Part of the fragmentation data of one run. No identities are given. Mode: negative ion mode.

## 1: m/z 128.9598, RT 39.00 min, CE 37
1. 71.2844 | 100
2. 71.2804 | 58
3. 93.7755 | 35
4. 51.0965 | 31
5. 61.7156 | 31
6. 59.4305 | 30
7. 115.9509 | 28
8. 122.4119 | 28

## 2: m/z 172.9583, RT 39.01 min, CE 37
1. 75.0089 | 100
2. 154.9479 | 53
3. 172.9589 | 6
4. 72.5542 | 3
5. 50.7032 | 2
6. 77.5772 | 2

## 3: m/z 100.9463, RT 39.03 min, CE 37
1. 100.9461 | 100
2. 60.6094 | 9
3. 60.9652 | 9
4. 88.0358 | 9
5. 92.6641 | 9
6. 58.5899 | 8
7. 74.8337 | 8
8. 94.4747 | 8

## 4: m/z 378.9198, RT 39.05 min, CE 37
1. 174.9568 | 100
2. 146.9618 | 18
3. 328.0270 | 13
4. 251.0906 | 13
5. 172.0298 | 13

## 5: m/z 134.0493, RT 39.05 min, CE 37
1. 134.0478 | 100
2. 107.0367 | 32
3. 89.2445 | 7
4. 75.5824 | 7

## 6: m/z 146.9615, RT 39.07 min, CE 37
1. 104.0105 | 100
2. 64.8477 | 92
3. 83.2720 | 87
4. 121.6402 | 83
5. 120.4371 | 82
6. 61.5211 | 80
7. 78.4358 | 79
8. 72.5839 | 79
9. 56.2007 | 77
10. 55.7257 | 74
11. 64.4287 | 71
12. 54.6915 | 71

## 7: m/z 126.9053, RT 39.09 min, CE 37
1. 126.9053 | 100

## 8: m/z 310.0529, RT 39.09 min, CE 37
1. 170.0446 | 100
2. 174.0781 | 79
3. 138.9481 | 61
4. 292.7039 | 57
5. 201.0963 | 54

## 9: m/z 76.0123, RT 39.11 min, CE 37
1. 76.0123 | 100

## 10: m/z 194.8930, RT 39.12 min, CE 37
1. 126.9053 | 100
2. 71.7318 | 4
3. 194.8922 | 2
4. 150.1152 | 1
5. 116.2486 | 1
6. 117.6597 | 1

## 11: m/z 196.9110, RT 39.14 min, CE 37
1. 126.9054 | 100
2. 196.9110 | 10
3. 166.4662 | 5
4. 112.1810 | 5
5. 98.2458 | 5
6. 65.3558 | 5
7. 70.3849 | 4
8. 51.6945 | 4
9. 66.3411 | 4
10. 56.8000 | 4

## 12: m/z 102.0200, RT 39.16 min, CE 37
1. 97.6927 | 100
2. 66.4278 | 96

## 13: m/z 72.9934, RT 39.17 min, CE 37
1. 54.8442 | 100

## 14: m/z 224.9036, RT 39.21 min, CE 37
1. 126.9053 | 100
2. 224.9041 | 4
3. 218.8931 | 1

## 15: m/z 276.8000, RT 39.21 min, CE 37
1. 126.9053 | 100
2. 276.8000 | 72
3. 186.9559 | 2
4. 56.0323 | 2

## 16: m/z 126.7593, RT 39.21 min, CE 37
1. 126.9053 | 100

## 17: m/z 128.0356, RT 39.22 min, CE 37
1. 128.0357 | 100
2. 72.3858 | 45
3. 52.4868 | 16

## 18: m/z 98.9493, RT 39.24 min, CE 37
1. 98.9492 | 100
2. 71.7373 | 4
3. 71.7408 | 4
4. 82.9543 | 3
5. 63.6848 | 2
6. 62.6756 | 2
7. 57.1577 | 2

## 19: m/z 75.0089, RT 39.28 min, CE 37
1. 75.0089 | 100
2. 72.9933 | 7

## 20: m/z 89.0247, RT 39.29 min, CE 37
1. 89.0249 | 100
2. 72.4046 | 42
3. 87.4166 | 26
4. 83.8441 | 23
5. 62.1415 | 22
6. 63.9653 | 22

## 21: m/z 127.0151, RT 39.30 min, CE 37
1. 126.9053 | 100

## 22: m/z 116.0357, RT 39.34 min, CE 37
1. 90.3817 | 100
2. 55.7375 | 89

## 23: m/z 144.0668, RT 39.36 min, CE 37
1. 115.8852 | 100
2. 52.1790 | 91
3. 119.8639 | 85

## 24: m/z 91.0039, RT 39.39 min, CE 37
1. 72.5525 | 100
2. 74.1576 | 79

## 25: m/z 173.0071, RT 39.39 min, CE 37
1. 75.0090 | 100
2. 154.9479 | 82
3. 76.9703 | 4

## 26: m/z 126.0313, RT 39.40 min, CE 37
1. 63.7923 | 100
2. 72.8958 | 93
3. 71.9754 | 87
4. 78.1403 | 81

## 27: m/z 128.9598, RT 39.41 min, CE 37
1. 71.2500 | 100
2. 71.2538 | 40
3. 79.6972 | 20
4. 97.3892 | 19
5. 113.3194 | 18
6. 78.7408 | 18
7. 65.0747 | 18
8. 95.0063 | 17
9. 53.9718 | 17
10. 56.1139 | 15

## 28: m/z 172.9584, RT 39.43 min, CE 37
1. 75.0089 | 100
2. 154.9481 | 67
3. 172.9586 | 10
4. 51.2003 | 5
5. 72.5541 | 5
6. 126.3836 | 5
7. 102.7582 | 4
8. 78.7803 | 4
9. 56.8829 | 4

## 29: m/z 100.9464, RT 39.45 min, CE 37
1. 100.9463 | 100
2. 99.7939 | 7

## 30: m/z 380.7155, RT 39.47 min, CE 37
1. 126.9055 | 100
2. 71.2404 | 18
3. 59.4825 | 7
4. 174.6968 | 6
5. 234.3021 | 6
6. 122.4655 | 6
7. 159.0566 | 5
8. 121.7898 | 5
9. 57.9901 | 5

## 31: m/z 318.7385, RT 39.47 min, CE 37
1. 318.7389 | 100
2. 126.9054 | 16
3. 76.4456 | 11
4. 263.9511 | 11
5. 56.4263 | 9
6. 57.8860 | 9
7. 59.2648 | 8

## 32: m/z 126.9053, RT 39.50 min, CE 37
1. 126.9054 | 100

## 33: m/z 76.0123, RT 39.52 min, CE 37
1. 76.0123 | 100
2. 61.4078 | 14
3. 62.3446 | 14

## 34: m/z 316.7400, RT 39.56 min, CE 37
1. 316.7401 | 100
2. 126.9056 | 22
3. 112.9860 | 19
4. 107.8919 | 4

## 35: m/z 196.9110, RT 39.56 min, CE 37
1. 126.9053 | 100
2. 196.9117 | 11
3. 81.1030 | 5
4. 152.1373 | 5
5. 139.1328 | 5
6. 57.0721 | 5

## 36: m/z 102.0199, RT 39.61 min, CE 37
1. 72.4042 | 100
2. 99.2483 | 63
3. 97.4361 | 53
4. 96.8264 | 52
5. 66.8523 | 49
6. 64.5249 | 47

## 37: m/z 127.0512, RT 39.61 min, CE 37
1. 126.9053 | 100

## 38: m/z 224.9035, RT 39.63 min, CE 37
1. 126.9053 | 100
2. 224.9039 | 5

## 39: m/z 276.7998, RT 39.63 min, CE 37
1. 126.9054 | 100
2. 276.8003 | 75
3. 272.0405 | 2
4. 88.0976 | 2

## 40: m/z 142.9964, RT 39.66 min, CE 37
1. 75.0089 | 100
2. 60.4333 | 9
3. 57.2513 | 8
4. 50.4596 | 8
5. 59.2501 | 8
6. 67.0211 | 7
7. 112.5122 | 7
8. 113.0131 | 7

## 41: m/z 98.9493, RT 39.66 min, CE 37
1. 98.9492 | 100
2. 82.9542 | 3
3. 50.3601 | 3
4. 54.1251 | 2

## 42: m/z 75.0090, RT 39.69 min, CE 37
1. 75.0090 | 100
2. 72.9933 | 8

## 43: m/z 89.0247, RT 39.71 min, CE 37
1. 89.0245 | 100
2. 72.4020 | 31
3. 72.4053 | 30
4. 79.8049 | 27
5. 86.0012 | 25
6. 56.4845 | 23
7. 69.2440 | 20

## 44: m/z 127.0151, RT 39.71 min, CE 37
1. 126.9054 | 100
2. 127.0479 | 1

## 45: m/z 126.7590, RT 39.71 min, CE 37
1. 126.9053 | 100
2. 127.0479 | 1

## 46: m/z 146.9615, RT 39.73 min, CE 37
1. 72.0635 | 100
2. 71.9086 | 88
3. 112.1246 | 79
4. 105.8712 | 72

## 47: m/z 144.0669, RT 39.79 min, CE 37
1. 61.6790 | 100
2. 66.6997 | 96

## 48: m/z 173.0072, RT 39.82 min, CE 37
1. 75.0090 | 100
2. 154.9479 | 52
3. 145.0613 | 2

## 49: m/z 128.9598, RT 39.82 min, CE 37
1. 96.5234 | 100
2. 91.0770 | 99
3. 75.7958 | 86
4. 60.3159 | 81
5. 50.7258 | 80
6. 64.3052 | 77
7. 67.8744 | 77

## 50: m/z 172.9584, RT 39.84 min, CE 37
1. 75.0089 | 100
2. 154.9479 | 58
3. 172.9592 | 3
4. 77.9434 | 2

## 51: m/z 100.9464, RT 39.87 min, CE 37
1. 100.9461 | 100
2. 56.6263 | 7
3. 54.1750 | 6
4. 65.0701 | 6

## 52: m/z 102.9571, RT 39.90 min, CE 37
1. 72.4221 | 100
2. 97.4130 | 63
3. 53.0415 | 63

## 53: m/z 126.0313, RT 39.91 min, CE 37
1. 111.6162 | 100
2. 83.0290 | 94
3. 88.4869 | 93
4. 83.7676 | 93
5. 102.5041 | 86
6. 51.1919 | 84
7. 57.4538 | 82
8. 103.2142 | 77

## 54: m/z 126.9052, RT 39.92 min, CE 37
1. 126.9053 | 100

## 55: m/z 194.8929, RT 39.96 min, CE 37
1. 126.9054 | 100
2. 194.8932 | 5
3. 67.8678 | 1

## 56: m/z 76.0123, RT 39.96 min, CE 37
1. 76.0124 | 100
2. 61.5176 | 19

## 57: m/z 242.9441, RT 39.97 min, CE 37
1. 174.9562 | 100
2. 146.9619 | 59
3. 118.9667 | 29
4. 228.0386 | 8
5. 119.9428 | 7
6. 74.9813 | 7
7. 199.7940 | 7
8. 78.0669 | 6

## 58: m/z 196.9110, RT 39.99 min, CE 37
1. 126.9054 | 100
2. 196.9115 | 11
3. 98.6442 | 5
4. 58.4763 | 5
5. 84.7622 | 5
6. 56.2101 | 5
7. 164.5295 | 5

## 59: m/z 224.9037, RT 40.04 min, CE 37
1. 126.9054 | 100
2. 224.9037 | 3
3. 71.8907 | 2

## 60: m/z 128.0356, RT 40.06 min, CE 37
1. 128.0356 | 100
2. 77.6689 | 13
3. 74.7446 | 13
4. 69.7381 | 12
5. 58.7796 | 11
6. 59.4226 | 11

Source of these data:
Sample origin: Mus musculus
Instrument: Thermo Q Exactive Plus Orbitrap
Preparation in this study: Hepatocytes extracted on dry ice with 80:20 methanol:water, dried, reconstituted in acetonitrile:methanol:water; mixed mode HILICpak VT50 2D column, Q Exactive Plus, negative ESI, full MS 65-975 m/z.
Material: primary hepatocytes
Time: 60 min after glutamine
Genotype: wild type
Treatment: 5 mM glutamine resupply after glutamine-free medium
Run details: chromatography: Other; HILICpak VT50 2D column (150 mm x 2.0 mm, 5 µm particle size, Shodex, Japan)
Data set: GLS2KO vs WT mouse hepatocytes
Accession: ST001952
